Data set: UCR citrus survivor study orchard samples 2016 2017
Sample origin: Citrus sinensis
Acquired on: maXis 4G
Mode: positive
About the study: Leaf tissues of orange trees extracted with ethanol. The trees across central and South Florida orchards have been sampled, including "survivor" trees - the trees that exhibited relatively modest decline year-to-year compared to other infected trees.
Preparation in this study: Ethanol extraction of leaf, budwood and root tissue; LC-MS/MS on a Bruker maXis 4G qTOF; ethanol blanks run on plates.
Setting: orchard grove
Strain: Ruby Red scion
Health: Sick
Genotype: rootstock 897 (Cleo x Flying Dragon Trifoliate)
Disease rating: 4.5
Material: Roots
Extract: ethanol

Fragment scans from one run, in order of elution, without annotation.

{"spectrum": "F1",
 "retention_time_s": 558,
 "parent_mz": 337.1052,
 "MZ": [82.028, 119.088, 125.019, 147.117, 150.975, 151.974, 161.135, 181.087, 199.130, 222.094, 227.166, 231.022, 233.937, 252.926, 258.081, 261.065, 264.962, 266.889, 271.092, 272.041, 272.895, 290.871, 294.917, 299.173, 300.887, 302.366, 311.099, 319.893, 334.034, 335.081, 335.121, 337.103],
 "RelativeIntensity": [10, 8, 7, 6, 5, 14, 11, 10, 8, 8, 11, 7, 10, 11, 8, 6, 9, 5, 8, 9, 12, 5, 6, 6, 12, 10, 9, 7, 12, 12, 7, 100]}

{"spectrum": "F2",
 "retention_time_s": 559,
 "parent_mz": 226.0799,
 "MZ": [90.972, 95.008, 118.966, 119.960, 127.978, 133.028, 147.045, 149.010, 159.047, 160.982, 163.968, 173.056, 175.039, 177.055, 182.041, 186.066, 187.013, 187.036, 187.074, 189.959, 193.127, 200.997, 203.066, 204.064, 204.962, 212.072, 212.145, 212.217, 213.050, 221.150, 222.944, 224.079],
 "RelativeIntensity": [31, 39, 22, 39, 46, 29, 24, 33, 81, 29, 46, 21, 60, 39, 42, 51, 39, 75, 47, 22, 47, 26, 82, 49, 35, 53, 47, 19, 58, 61, 53, 100]}

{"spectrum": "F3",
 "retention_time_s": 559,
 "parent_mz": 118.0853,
 "MZ": [116.945, 116.975, 117.957, 118.086, 118.113],
 "RelativeIntensity": [13, 5, 5, 100, 7]}

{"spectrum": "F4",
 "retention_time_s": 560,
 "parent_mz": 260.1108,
 "MZ": [85.092, 131.053, 141.023, 161.065, 162.147, 165.004, 173.075, 177.045, 182.075, 188.799, 188.977, 189.053, 194.060, 194.903, 201.053, 201.169, 203.067, 204.129, 206.071, 212.070, 213.051, 224.136, 225.055, 226.062, 229.052, 235.941, 241.083, 244.065, 244.098, 251.140, 257.132, 258.278],
 "RelativeIntensity": [26, 18, 36, 24, 22, 17, 24, 18, 17, 29, 20, 19, 26, 32, 75, 20, 26, 18, 26, 22, 22, 17, 39, 48, 100, 19, 29, 48, 23, 42, 21, 35]}

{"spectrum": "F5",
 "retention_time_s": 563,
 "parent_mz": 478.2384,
 "MZ": [156.083, 168.082, 175.038, 181.090, 195.105, 196.112, 205.085, 208.106, 213.052, 214.060, 220.114, 221.116, 229.091, 234.129, 235.135, 236.144, 238.158, 250.158, 251.065, 251.165, 252.068, 252.169, 269.076, 288.173, 316.209, 317.214, 353.310, 356.132, 361.407, 363.167, 404.830, 406.151, 419.241, 422.173, 478.238],
 "RelativeIntensity": [2, 2, 4, 4, 5, 3, 2, 2, 3, 2, 10, 3, 4, 11, 9, 5, 2, 100, 2, 20, 4, 2, 5, 4, 4, 3, 6, 2, 2, 3, 3, 3, 3, 5, 34]}

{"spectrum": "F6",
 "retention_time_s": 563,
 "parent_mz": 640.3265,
 "MZ": [105.064, 119.086, 121.029, 133.024, 135.120, 138.057, 150.059, 161.135, 163.150, 166.049, 167.052, 168.057, 169.051, 175.040, 187.042, 203.071, 204.073, 206.155, 207.156, 234.112, 245.080, 246.837, 260.086, 295.173, 310.183, 328.194, 329.194, 347.987, 351.719, 396.130, 396.197, 396.254, 397.258, 398.287, 457.333, 640.326],
 "RelativeIntensity": [3, 3, 11, 2, 2, 3, 7, 3, 5, 82, 11, 2, 2, 7, 6, 66, 6, 2, 3, 8, 7, 2, 2, 3, 3, 7, 4, 3, 2, 2, 4, 56, 21, 2, 2, 100]}

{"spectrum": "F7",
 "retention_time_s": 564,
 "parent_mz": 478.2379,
 "MZ": [136.936, 139.076, 169.082, 180.083, 187.037, 189.055, 194.095, 196.113, 205.093, 209.116, 213.054, 220.116, 234.128, 235.135, 236.139, 250.159, 251.072, 251.163, 252.070, 252.173, 253.082, 253.175, 288.171, 307.112, 316.203, 319.132, 327.285, 340.097, 353.306, 359.696, 419.236, 422.174, 424.189, 436.657, 475.296, 478.237],
 "RelativeIntensity": [3, 3, 3, 6, 4, 3, 3, 5, 3, 3, 5, 4, 12, 9, 3, 100, 18, 20, 3, 18, 4, 3, 3, 3, 13, 4, 3, 3, 16, 3, 4, 11, 5, 4, 7, 50]}

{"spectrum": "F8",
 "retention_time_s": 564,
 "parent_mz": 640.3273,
 "MZ": [105.065, 120.078, 121.028, 122.062, 133.056, 144.115, 150.056, 161.135, 163.147, 166.049, 167.053, 175.046, 181.094, 187.041, 199.080, 203.070, 204.073, 205.075, 206.155, 217.086, 234.112, 328.194, 329.183, 396.253, 397.255, 398.264, 440.268, 453.336, 471.835, 482.330, 487.033, 532.973, 535.662, 596.741, 625.516, 640.326],
 "RelativeIntensity": [3, 5, 13, 4, 3, 3, 18, 8, 4, 66, 8, 6, 5, 6, 3, 45, 6, 3, 5, 3, 9, 11, 4, 70, 23, 4, 4, 3, 4, 3, 3, 4, 4, 3, 3, 100]}

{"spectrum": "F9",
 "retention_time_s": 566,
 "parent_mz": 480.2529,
 "MZ": [90.974, 133.103, 151.115, 168.081, 169.032, 176.042, 181.088, 183.041, 184.110, 185.052, 196.111, 197.115, 213.054, 229.085, 237.150, 248.059, 250.154, 251.052, 251.065, 252.175, 252.276, 253.087, 253.181, 267.832, 269.082, 300.064, 353.308, 354.313, 365.196, 396.163, 424.194, 425.162, 425.210, 465.342, 478.336, 480.254],
 "RelativeIntensity": [6, 5, 7, 6, 5, 6, 33, 5, 14, 5, 37, 18, 14, 7, 5, 5, 8, 5, 6, 100, 5, 5, 18, 5, 6, 5, 12, 5, 4, 6, 16, 4, 8, 6, 6, 32]}

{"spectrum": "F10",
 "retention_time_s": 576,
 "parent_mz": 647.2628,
 "MZ": [122.929, 175.037, 247.176, 254.114, 255.114, 267.069, 268.068, 286.086, 308.099, 310.101, 337.200, 339.218, 366.958, 370.219, 387.155, 389.842, 390.184, 402.182, 403.103, 403.137, 403.189, 404.193, 405.185, 411.503, 418.106, 418.515, 467.151, 485.263, 488.798, 559.689, 563.152, 583.021, 595.529, 616.764, 644.318, 647.266],
 "RelativeIntensity": [3, 4, 3, 19, 5, 6, 5, 4, 4, 6, 4, 4, 4, 4, 3, 4, 4, 17, 4, 6, 78, 13, 5, 3, 4, 4, 4, 4, 4, 5, 4, 5, 5, 4, 4, 100]}

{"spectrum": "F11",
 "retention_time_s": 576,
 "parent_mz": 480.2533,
 "MZ": [129.074, 163.039, 168.082, 181.089, 182.097, 184.112, 196.110, 197.117, 213.053, 229.102, 241.081, 250.160, 251.068, 252.175, 253.177, 269.078, 270.050, 302.085, 318.220, 321.220, 321.671, 342.115, 353.303, 354.316, 368.125, 389.022, 396.161, 424.029, 424.191, 425.189, 426.189, 477.329, 477.371, 477.813, 478.334, 480.253],
 "RelativeIntensity": [4, 6, 6, 11, 15, 10, 52, 10, 14, 6, 4, 8, 10, 100, 24, 10, 4, 9, 7, 6, 4, 7, 9, 4, 5, 4, 4, 6, 54, 14, 5, 12, 7, 5, 7, 51]}

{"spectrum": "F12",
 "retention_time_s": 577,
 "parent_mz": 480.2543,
 "MZ": [131.083, 149.027, 157.086, 181.087, 182.094, 184.113, 187.035, 187.076, 194.044, 196.068, 196.112, 197.116, 213.056, 223.129, 223.147, 235.129, 251.072, 251.895, 252.034, 252.070, 252.176, 253.180, 269.076, 305.864, 319.873, 333.059, 341.860, 353.305, 354.305, 422.878, 424.193, 425.200, 432.864, 447.070, 478.332, 480.254],
 "RelativeIntensity": [13, 13, 11, 38, 17, 15, 12, 15, 20, 12, 63, 14, 33, 12, 13, 16, 53, 13, 12, 11, 100, 30, 27, 16, 12, 15, 13, 43, 20, 15, 66, 24, 16, 12, 13, 78]}

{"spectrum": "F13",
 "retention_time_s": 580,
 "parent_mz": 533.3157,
 "MZ": [206.093, 220.111, 221.112, 234.129, 235.133, 236.137, 250.158, 251.162, 445.264, 533.316],
 "RelativeIntensity": [2, 9, 3, 17, 17, 2, 100, 19, 3, 4]}

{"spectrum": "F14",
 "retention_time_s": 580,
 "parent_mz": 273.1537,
 "MZ": [91.053, 95.085, 106.070, 107.086, 109.109, 116.048, 119.088, 121.029, 121.098, 134.059, 135.058, 142.070, 150.058, 151.060, 152.070, 161.094, 162.008, 163.147, 166.051, 184.088, 186.973, 187.072, 188.057, 192.085, 200.097, 203.063, 212.145, 213.941, 217.103, 218.120, 219.122, 221.104, 221.951, 232.092, 258.119, 265.122],
 "RelativeIntensity": [5, 11, 5, 16, 9, 6, 8, 7, 6, 100, 12, 5, 15, 11, 9, 6, 5, 13, 31, 11, 5, 11, 5, 18, 7, 5, 6, 5, 5, 23, 5, 6, 6, 6, 5, 5]}

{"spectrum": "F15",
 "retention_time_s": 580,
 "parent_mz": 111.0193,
 "MZ": [83.061, 87.001, 88.001, 88.022, 92.901, 97.008, 98.005, 100.031, 101.013, 105.011, 106.015, 107.009, 109.019],
 "RelativeIntensity": [9, 17, 22, 11, 14, 100, 13, 11, 20, 10, 65, 22, 19]}

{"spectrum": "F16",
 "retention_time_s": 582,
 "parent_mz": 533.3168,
 "MZ": [107.085, 149.093, 220.111, 234.124, 235.139, 250.062, 250.093, 250.128, 250.157, 251.123, 251.165, 255.058, 260.140, 273.032, 278.217, 314.271, 322.117, 359.425, 387.884, 396.430, 403.175, 407.307, 409.185, 418.928, 461.835, 463.912, 472.830, 473.257, 474.805, 481.146, 493.320, 511.593, 515.325, 527.154, 531.275, 533.318],
 "RelativeIntensity": [5, 4, 6, 16, 26, 4, 10, 7, 100, 5, 11, 4, 4, 4, 5, 4, 6, 5, 4, 5, 5, 5, 6, 6, 5, 4, 7, 6, 6, 6, 4, 4, 4, 5, 4, 7]}

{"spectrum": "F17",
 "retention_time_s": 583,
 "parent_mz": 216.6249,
 "MZ": [81.069, 83.023, 110.973, 115.955, 128.990, 136.992, 137.055, 150.899, 154.101, 159.008, 167.051, 170.039, 173.043, 173.110, 174.960, 182.105, 183.086, 184.056, 185.013, 191.123, 192.033, 193.054, 194.121, 197.029, 197.920, 201.127, 202.062, 204.771, 205.093, 205.117, 207.937, 211.927, 211.949, 214.096, 214.123, 215.123],
 "RelativeIntensity": [10, 10, 12, 11, 10, 12, 12, 12, 11, 11, 13, 18, 10, 10, 23, 13, 10, 18, 14, 12, 9, 24, 11, 10, 14, 9, 12, 13, 13, 87, 11, 11, 13, 19, 100, 26]}

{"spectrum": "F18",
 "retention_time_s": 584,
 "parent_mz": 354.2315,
 "MZ": [81.069, 83.083, 110.977, 115.041, 117.071, 141.031, 146.105, 160.102, 161.126, 163.022, 165.084, 173.114, 174.118, 175.123, 175.145, 193.129, 196.085, 196.114, 205.117, 215.807, 247.198, 304.671, 313.209, 320.060, 323.155, 323.234, 326.198, 333.129, 335.240, 335.289, 336.261, 339.116, 342.721, 347.233, 349.063, 354.232],
 "RelativeIntensity": [3, 3, 4, 2, 3, 2, 3, 2, 2, 2, 2, 4, 3, 2, 2, 2, 3, 5, 9, 2, 2, 2, 2, 2, 2, 2, 2, 2, 3, 2, 2, 2, 2, 3, 2, 100]}

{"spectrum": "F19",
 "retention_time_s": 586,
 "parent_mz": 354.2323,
 "MZ": [77.003, 95.009, 97.028, 111.117, 121.107, 128.984, 136.007, 141.091, 151.114, 170.016, 175.862, 179.069, 187.144, 191.122, 196.113, 205.109, 219.142, 229.080, 235.177, 249.148, 253.077, 275.178, 275.218, 283.120, 303.052, 311.115, 317.251, 324.716, 331.310, 335.245, 338.122, 349.062, 349.203, 352.158, 352.250, 354.234],
 "RelativeIntensity": [21, 12, 13, 12, 11, 33, 12, 15, 14, 11, 14, 15, 14, 19, 30, 11, 13, 21, 12, 12, 13, 14, 18, 17, 16, 18, 19, 15, 32, 23, 21, 24, 15, 12, 15, 100]}

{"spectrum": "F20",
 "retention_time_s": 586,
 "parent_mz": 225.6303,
 "MZ": [98.972, 110.980, 115.056, 121.028, 123.107, 124.992, 128.983, 137.095, 138.145, 139.987, 143.944, 150.901, 157.085, 160.985, 162.011, 163.943, 163.961, 165.064, 173.187, 175.033, 175.153, 177.090, 178.046, 178.109, 179.973, 183.120, 183.965, 185.034, 187.099, 193.908, 196.101, 205.118, 208.758, 213.056, 214.121, 214.945],
 "RelativeIntensity": [13, 15, 9, 12, 13, 13, 18, 12, 11, 9, 14, 9, 11, 10, 9, 10, 11, 22, 13, 10, 12, 23, 11, 11, 9, 10, 9, 15, 27, 9, 17, 100, 13, 13, 54, 12]}

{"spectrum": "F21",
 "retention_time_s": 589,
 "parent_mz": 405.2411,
 "MZ": [105.071, 131.050, 149.134, 159.042, 163.146, 173.134, 175.054, 189.054, 191.058, 197.099, 199.037, 203.071, 229.086, 233.091, 241.089, 243.103, 255.100, 256.110, 257.111, 267.098, 269.117, 270.126, 280.130, 281.124, 293.115, 295.111, 296.128, 297.150, 298.162, 309.142, 311.163, 349.185, 384.275, 398.757, 403.192, 405.244],
 "RelativeIntensity": [14, 11, 29, 12, 27, 9, 8, 84, 9, 8, 18, 30, 26, 9, 14, 37, 75, 13, 16, 22, 52, 12, 8, 18, 8, 11, 10, 18, 9, 12, 10, 8, 8, 9, 9, 100]}

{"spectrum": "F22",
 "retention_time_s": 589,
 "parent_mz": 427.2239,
 "MZ": [136.933, 154.930, 161.005, 173.040, 185.896, 196.944, 203.183, 205.056, 227.082, 248.003, 248.205, 267.168, 269.196, 317.780, 332.686, 341.289, 341.824, 344.124, 353.152, 365.215, 381.201, 381.919, 384.338, 387.279, 388.253, 391.257, 394.100, 397.848, 402.845, 403.896, 407.377, 407.957, 409.335, 425.267, 425.366, 427.222],
 "RelativeIntensity": [10, 5, 5, 9, 7, 7, 5, 6, 6, 7, 6, 9, 7, 8, 9, 7, 6, 6, 6, 7, 6, 9, 6, 7, 8, 6, 8, 6, 6, 9, 7, 8, 6, 6, 9, 100]}

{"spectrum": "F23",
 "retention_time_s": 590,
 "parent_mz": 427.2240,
 "MZ": [79.053, 91.055, 125.050, 151.058, 165.072, 167.100, 175.152, 190.951, 203.182, 219.120, 220.109, 220.923, 232.214, 241.182, 243.135, 257.225, 279.006, 310.835, 310.932, 315.182, 317.867, 320.107, 329.893, 333.866, 353.883, 354.061, 370.879, 380.855, 381.210, 382.213, 382.345, 385.175, 388.910, 392.438, 398.817, 427.223],
 "RelativeIntensity": [2, 2, 2, 2, 2, 2, 2, 2, 3, 2, 2, 2, 2, 2, 2, 2, 2, 2, 3, 2, 2, 3, 2, 2, 2, 2, 2, 2, 2, 2, 2, 3, 3, 2, 2, 100]}

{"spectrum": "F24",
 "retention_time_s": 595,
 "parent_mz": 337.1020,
 "MZ": [135.114, 139.988, 169.015, 178.885, 195.062, 202.078, 204.989, 214.920, 221.016, 232.909, 241.086, 250.026, 278.107, 292.146, 294.911, 297.152, 300.811, 306.253, 306.710, 308.906, 312.911, 318.919, 325.944, 326.912, 328.155, 330.920, 335.168, 335.232, 337.101],
 "RelativeIntensity": [11, 11, 9, 10, 22, 8, 15, 8, 8, 11, 12, 7, 9, 16, 9, 8, 12, 6, 9, 18, 11, 7, 7, 8, 13, 5, 10, 18, 100]}

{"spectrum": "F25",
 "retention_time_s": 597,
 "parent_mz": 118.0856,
 "MZ": [105.517, 118.085],
 "RelativeIntensity": [5, 100]}

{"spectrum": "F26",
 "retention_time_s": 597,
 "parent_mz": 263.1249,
 "MZ": [129.032, 130.018, 141.028, 155.039, 159.043, 164.036, 165.074, 168.042, 168.132, 171.040, 177.049, 178.067, 180.040, 186.055, 189.057, 218.074, 222.097, 231.104, 240.111, 240.273, 242.737, 243.171, 249.067, 249.112, 250.127, 251.118, 251.153, 252.119, 258.118, 261.125],
 "RelativeIntensity": [6, 6, 12, 6, 27, 7, 6, 54, 10, 8, 100, 7, 7, 71, 15, 10, 27, 45, 88, 7, 7, 6, 7, 31, 8, 7, 8, 41, 14, 21]}

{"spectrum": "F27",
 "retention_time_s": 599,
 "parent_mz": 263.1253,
 "MZ": [141.026, 144.013, 147.034, 149.960, 150.030, 156.043, 159.040, 159.121, 163.070, 168.044, 168.220, 169.046, 174.218, 177.048, 179.891, 182.073, 182.816, 186.049, 187.055, 188.062, 218.076, 218.129, 222.099, 231.103, 239.003, 240.109, 241.111, 249.114, 250.118, 251.022, 252.118, 253.124, 258.238, 261.126],
 "RelativeIntensity": [7, 8, 7, 6, 19, 10, 22, 7, 6, 84, 7, 8, 9, 76, 7, 7, 9, 26, 10, 15, 7, 8, 32, 71, 6, 100, 6, 75, 19, 11, 41, 7, 8, 33]}

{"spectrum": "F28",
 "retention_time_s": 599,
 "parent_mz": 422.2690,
 "MZ": [147.101, 154.941, 161.061, 163.150, 164.151, 175.107, 176.036, 189.054, 190.054, 190.074, 195.079, 199.038, 215.070, 229.084, 243.102, 255.102, 256.109, 269.119, 270.116, 271.136, 281.118, 311.803, 329.311, 331.046, 365.654, 368.867, 376.655, 378.054, 385.662, 386.849, 388.143, 390.707, 397.275, 405.245, 406.244, 408.275],
 "RelativeIntensity": [5, 5, 8, 29, 5, 6, 6, 60, 9, 6, 6, 11, 6, 29, 36, 100, 19, 44, 16, 6, 12, 5, 7, 6, 6, 7, 24, 5, 6, 5, 5, 6, 5, 46, 13, 6]}

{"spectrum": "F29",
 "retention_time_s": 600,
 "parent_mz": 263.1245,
 "MZ": [95.085, 119.083, 133.096, 134.065, 159.036, 168.043, 177.049, 177.213, 179.052, 179.123, 180.053, 181.098, 186.020, 186.052, 188.061, 195.059, 217.077, 218.071, 218.979, 221.894, 222.103, 223.110, 231.103, 240.104, 241.105, 249.112, 250.862, 252.117, 258.324, 261.121],
 "RelativeIntensity": [7, 8, 6, 10, 11, 56, 100, 8, 10, 7, 7, 7, 10, 21, 8, 7, 9, 8, 8, 7, 14, 7, 26, 51, 7, 46, 6, 34, 7, 13]}

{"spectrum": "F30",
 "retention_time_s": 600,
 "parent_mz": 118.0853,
 "MZ": [100.073, 118.086],
 "RelativeIntensity": [4, 100]}

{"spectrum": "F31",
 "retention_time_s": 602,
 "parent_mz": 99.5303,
 "MZ": [97.010, 97.031],
 "RelativeIntensity": [100, 43]}

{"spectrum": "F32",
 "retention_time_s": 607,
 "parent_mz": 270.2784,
 "MZ": [83.086, 95.080, 148.087, 161.118, 164.968, 176.898, 219.130, 228.142, 229.084, 230.076, 231.084, 238.124, 240.283, 250.096, 251.197, 263.930, 267.969, 268.267, 270.281],
 "RelativeIntensity": [6, 6, 6, 5, 5, 5, 8, 7, 4, 7, 7, 11, 3, 10, 6, 6, 5, 5, 100]}

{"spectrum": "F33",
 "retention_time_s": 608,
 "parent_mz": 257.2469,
 "MZ": [101.059, 117.091, 117.962, 135.122, 149.103, 170.068, 175.036, 184.072, 187.016, 189.036, 189.062, 191.032, 193.044, 201.056, 203.055, 205.048, 210.885, 211.055, 213.059, 214.119, 215.105, 217.052, 217.891, 219.131, 227.066, 229.051, 232.118, 233.898, 235.883, 236.947, 243.069, 243.104, 246.080, 252.944, 257.250],
 "RelativeIntensity": [39, 52, 41, 98, 78, 48, 37, 41, 54, 41, 48, 61, 65, 33, 52, 87, 48, 41, 74, 65, 39, 35, 52, 65, 89, 93, 43, 57, 41, 35, 35, 35, 43, 85, 100]}

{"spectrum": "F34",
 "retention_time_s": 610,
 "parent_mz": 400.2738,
 "MZ": [81.069, 82.073, 83.068, 117.103, 121.099, 127.114, 139.110, 149.016, 155.107, 159.120, 168.094, 197.131, 205.059, 211.141, 219.049, 220.911, 225.148, 272.005, 273.017, 291.259, 299.231, 301.075, 317.247, 320.885, 335.260, 336.262, 341.203, 343.833, 344.825, 345.209, 351.360, 373.372, 379.280, 380.850, 387.178, 400.272],
 "RelativeIntensity": [46, 21, 27, 23, 52, 27, 19, 22, 19, 27, 25, 24, 21, 27, 20, 21, 22, 31, 37, 20, 33, 24, 62, 21, 41, 37, 21, 27, 27, 21, 19, 22, 22, 26, 28, 100]}

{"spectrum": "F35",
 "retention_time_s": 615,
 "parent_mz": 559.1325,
 "MZ": [83.021, 117.069, 119.930, 136.029, 194.980, 210.008, 226.042, 239.091, 274.986, 294.992, 308.893, 334.034, 336.861, 345.232, 352.009, 352.036, 373.220, 378.287, 378.789, 386.476, 399.863, 402.082, 423.191, 426.006, 438.468, 449.114, 472.789, 494.831, 498.190, 538.411, 540.787, 550.238, 557.230, 557.317, 557.382, 559.134],
 "RelativeIntensity": [11, 9, 12, 9, 10, 9, 9, 12, 12, 14, 11, 11, 8, 9, 13, 11, 9, 18, 10, 14, 10, 9, 12, 11, 10, 9, 9, 12, 14, 11, 11, 10, 8, 17, 8, 100]}

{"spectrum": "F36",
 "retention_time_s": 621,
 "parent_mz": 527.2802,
 "MZ": [162.127, 173.125, 189.048, 189.090, 189.800, 194.136, 229.090, 241.056, 253.201, 267.097, 288.348, 298.088, 330.960, 348.872, 365.136, 375.036, 385.078, 387.159, 388.304, 391.855, 398.858, 405.821, 425.206, 426.211, 428.830, 433.047, 467.280, 475.992, 479.338, 480.794, 485.359, 515.380, 524.815, 525.286, 525.388, 527.278],
 "RelativeIntensity": [8, 6, 5, 4, 4, 12, 5, 6, 5, 4, 6, 6, 4, 4, 24, 4, 6, 4, 4, 6, 6, 4, 23, 12, 4, 4, 8, 4, 5, 5, 4, 5, 7, 4, 4, 100]}

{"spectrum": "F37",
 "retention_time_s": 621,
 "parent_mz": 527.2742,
 "MZ": [131.087, 155.148, 161.134, 176.012, 214.125, 221.191, 243.098, 250.125, 266.964, 288.909, 300.930, 303.033, 317.037, 329.892, 330.799, 338.106, 363.075, 365.157, 390.935, 392.853, 394.823, 395.270, 425.212, 429.224, 438.215, 438.291, 443.101, 447.272, 465.748, 473.291, 481.773, 493.764, 499.295, 502.805, 509.892, 527.279],
 "RelativeIntensity": [16, 11, 13, 9, 14, 8, 9, 13, 8, 8, 15, 12, 9, 10, 10, 9, 15, 20, 14, 10, 8, 7, 39, 9, 8, 13, 16, 7, 11, 9, 7, 7, 9, 11, 8, 100]}

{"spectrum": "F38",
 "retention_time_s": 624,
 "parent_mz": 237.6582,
 "MZ": [83.081, 95.087, 123.114, 131.001, 149.012, 156.890, 167.020, 172.973, 176.081, 190.028, 199.130, 217.089, 217.144, 226.151, 227.174, 233.937],
 "RelativeIntensity": [11, 9, 11, 23, 64, 9, 34, 9, 7, 10, 13, 9, 100, 48, 10, 10]}

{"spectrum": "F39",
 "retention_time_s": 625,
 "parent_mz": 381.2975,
 "MZ": [81.071, 85.096, 95.069, 112.025, 113.033, 118.917, 123.119, 131.004, 134.063, 149.005, 159.117, 163.151, 167.025, 181.087, 187.044, 204.914, 211.074, 240.155, 243.102, 245.113, 245.156, 256.168, 312.918, 313.144, 338.123, 339.412, 341.237, 342.233, 359.250, 366.979, 367.245, 378.793, 379.013, 379.294, 379.796, 381.300],
 "RelativeIntensity": [1, 1, 1, 1, 1, 1, 1, 3, 1, 2, 1, 2, 1, 1, 1, 1, 1, 1, 1, 1, 1, 1, 1, 3, 1, 1, 1, 3, 3, 1, 1, 10, 1, 7, 4, 100]}

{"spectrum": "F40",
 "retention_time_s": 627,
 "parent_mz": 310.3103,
 "MZ": [80.945, 83.081, 111.079, 114.094, 123.117, 128.100, 135.110, 137.129, 153.122, 155.961, 165.163, 180.000, 202.899, 210.019, 218.869, 228.120, 244.132, 251.074, 253.277, 254.132, 254.257, 275.266, 283.168, 291.882, 293.288, 300.007, 310.312],
 "RelativeIntensity": [6, 6, 7, 12, 9, 6, 7, 6, 11, 5, 6, 5, 9, 7, 5, 5, 8, 6, 9, 7, 7, 8, 6, 5, 6, 5, 100]}
